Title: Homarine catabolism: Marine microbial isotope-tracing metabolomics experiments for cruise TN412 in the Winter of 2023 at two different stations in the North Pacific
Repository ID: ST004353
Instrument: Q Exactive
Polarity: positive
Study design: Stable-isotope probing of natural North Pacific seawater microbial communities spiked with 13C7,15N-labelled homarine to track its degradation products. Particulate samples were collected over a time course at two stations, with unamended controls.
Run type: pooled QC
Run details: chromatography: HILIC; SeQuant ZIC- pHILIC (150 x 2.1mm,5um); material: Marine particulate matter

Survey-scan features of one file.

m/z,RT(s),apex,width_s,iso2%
141.031,503,5.6e5,11,-
118.065,506,1.2e6,11,-
137.046,506,9.4e5,14,-
291.070,506,5.7e5,14,-
171.113,507,2.0e6,237,-
62.061,509,4.5e5,136,-
138.055,514,3.2e6,14,-
118.065,517,1.2e6,7,-
61.040,517,3.3e5,22,-
74.097,519,8.0e5,145,-
62.061,524,4.8e5,24,-
118.065,525,1.2e6,7,-
112.051,525,4.0e5,6,-
61.040,525,3.9e5,43,-
114.092,527,4.7e5,7,-
175.108,529,1.2e6,18,5
112.051,529,5.2e5,7,-
163.098,529,4.7e5,18,-
158.154,529,4.2e5,35,-
143.082,530,7.2e5,12,-
158.081,530,6.7e5,18,-
118.065,531,1.2e6,7,-
180.125,531,6.6e5,18,-
181.122,531,6.2e5,19,-
176.105,531,3.3e5,18,-
139.050,537,3.4e5,4,-
162.113,539,8.7e6,15,-
62.061,539,5.0e5,77,-
285.145,540,3.4e5,14,-
104.071,541,2.5e6,205,-
118.065,541,1.2e6,14,-
186.944,541,4.7e5,141,-
139.050,541,6.8e5,9,-
152.057,543,5.2e6,12,-
146.118,543,7.0e5,13,-
148.097,544,5.3e6,13,-
174.039,544,2.9e6,12,-
236.149,545,9.9e6,14,1
125.038,546,5.0e5,43,-
121.032,550,5.0e6,11,5
165.058,551,1.9e6,12,4
180.102,551,1.1e6,14,-
173.092,551,5.9e5,12,-
118.065,552,1.3e6,16,-
72.081,552,3.9e5,19,-
277.090,553,7.0e5,10,-
160.097,554,3.2e6,12,-
73.077,556,1.9e6,4,-
98.072,556,1.6e6,4,-
101.071,556,1.2e6,4,-
94.046,556,9.9e5,68,-
112.087,556,8.6e5,4,-
122.007,556,7.6e5,16,14
62.982,556,7.2e5,29,-
143.082,556,6.3e5,11,-
102.067,556,5.4e5,4,-
120.972,556,5.3e5,4,12
140.082,556,4.6e5,4,-
110.072,556,4.0e5,4,-
97.077,556,3.8e5,4,-
75.056,556,3.5e5,95,-
97.992,556,3.4e5,83,-
126.895,563,4.4e5,8,-
124.898,565,4.1e5,27,-
126.895,567,4.1e5,19,-
118.065,569,1.3e6,13,-
114.092,569,4.8e5,46,-
155.082,572,6.7e6,12,-
106.087,573,5.5e6,15,1
88.076,573,8.0e5,23,-
112.087,574,5.8e5,3,-
110.072,574,4.4e5,4,-
97.076,574,3.8e5,4,-
139.050,578,9.4e5,10,-
73.077,580,1.2e6,4,-
98.072,580,9.2e5,4,-
94.046,580,8.1e5,25,4
101.071,580,7.1e5,4,-
112.087,580,5.0e5,4,-
116.071,583,1.0e7,12,12
70.066,584,1.2e6,12,-
164.092,588,1.3e6,14,-
118.065,590,1.2e6,10,-
198.089,590,1.2e6,12,-
97.992,591,4.0e5,29,-
88.076,592,3.4e5,38,-
152.071,593,7.3e5,12,20
438.160,596,3.6e5,14,-
123.041,597,5.7e6,168,14
128.954,597,2.0e6,20,-
98.072,597,1.3e6,4,-
112.087,597,8.6e5,4,-
73.077,597,6.0e5,4,-
186.944,597,5.9e5,18,-
82.014,597,5.9e5,117,-
110.072,597,5.3e5,4,-
97.077,597,4.5e5,4,-
137.082,597,4.2e5,4,-
101.071,597,4.1e5,4,-
140.082,597,4.1e5,4,-
164.067,598,1.5e6,175,-
416.178,599,3.3e5,16,-
367.094,600,5.8e5,37,-
182.094,600,5.8e5,13,-
139.018,600,3.6e5,32,-
141.051,601,7.8e5,138,-
94.046,601,7.4e5,43,-
73.077,601,7.0e5,4,-
101.071,601,5.4e5,4,-
97.992,601,4.2e5,37,-
100.025,601,3.3e5,58,-
277.090,603,5.3e5,15,-
112.087,603,4.1e5,5,-
143.082,606,3.5e6,11,2
132.102,608,8.6e7,12,-
133.099,608,6.0e5,12,-
166.086,608,5.7e5,11,-
268.014,609,5.6e5,465,-
80.949,611,4.6e5,19,-
160.097,612,7.1e5,13,-
112.087,615,5.7e5,4,-
110.072,615,4.4e5,4,-
97.077,615,3.8e5,4,-
137.082,615,3.4e5,4,-
176.128,616,4.6e5,15,-
246.097,617,2.8e6,11,1
114.092,621,4.9e5,58,-
212.095,622,1.3e7,260,-
162.113,622,4.8e6,17,-
179.074,623,8.1e5,13,-
135.048,624,2.4e7,12,5
80.948,624,3.8e5,26,-
134.081,628,2.1e6,6,-
146.118,629,4.4e6,12,-
145.061,629,3.3e6,9,-
160.133,629,3.7e5,12,-
271.129,630,8.0e5,14,-
112.087,632,4.4e5,4,-
129.066,633,2.6e6,12,1
236.149,634,1.9e7,11,1
74.097,640,5.3e5,12,-
114.092,643,3.9e5,18,-
73.077,646,9.5e5,4,-
98.072,646,6.0e5,6,-
101.071,646,4.9e5,4,-
112.087,646,3.6e5,4,-
272.134,647,1.8e6,13,-
255.108,648,9.7e5,13,-
104.071,651,3.7e5,19,-
329.135,652,9.2e5,11,2
266.160,652,5.3e5,11,-
159.077,652,3.8e5,11,-
156.033,654,4.2e5,12,-
190.108,658,1.3e6,9,-
90.056,658,3.7e5,8,-
247.058,662,3.4e6,8,1
98.985,662,6.1e5,8,-
176.128,664,1.5e6,10,-
169.093,665,9.6e5,9,-
340.047,666,1.0e6,26,-
177.044,666,6.5e5,30,-
342.044,666,4.2e5,27,-
391.053,666,3.9e5,26,-
393.051,666,3.8e5,27,-
713.067,667,7.3e6,26,-
711.070,667,6.2e6,26,-
715.064,667,5.9e6,26,59
709.073,667,3.1e6,28,-
338.050,667,1.2e6,28,-
499.057,667,8.0e5,26,-
552.061,667,6.9e5,25,-
497.060,667,6.6e5,26,-
607.061,667,3.3e5,25,54
503.051,667,3.3e5,25,-
446.054,668,9.3e5,28,-
444.057,668,8.0e5,26,-
707.076,668,7.8e5,26,-
553.059,668,6.4e5,22,-
448.051,668,6.0e5,28,-
285.047,668,4.9e5,26,-
721.056,668,4.6e5,28,-
179.041,669,6.4e5,27,-
551.062,669,4.4e5,25,-
555.056,669,3.3e5,22,-
501.054,670,5.6e5,26,-
192.123,670,5.3e5,12,-
336.053,671,6.0e5,32,-
719.059,672,1.4e6,26,-
714.065,672,9.3e5,22,-
554.058,672,5.8e5,25,-
152.983,672,5.3e5,43,-
154.980,673,4.6e5,40,-
196.007,673,3.7e5,47,-
194.010,674,4.7e5,46,-
347.145,676,4.6e5,14,-
176.092,677,1.4e6,9,-
181.109,677,8.2e5,9,-
120.066,677,5.5e5,8,-
252.144,678,3.5e7,10,1
141.007,678,7.3e5,22,49
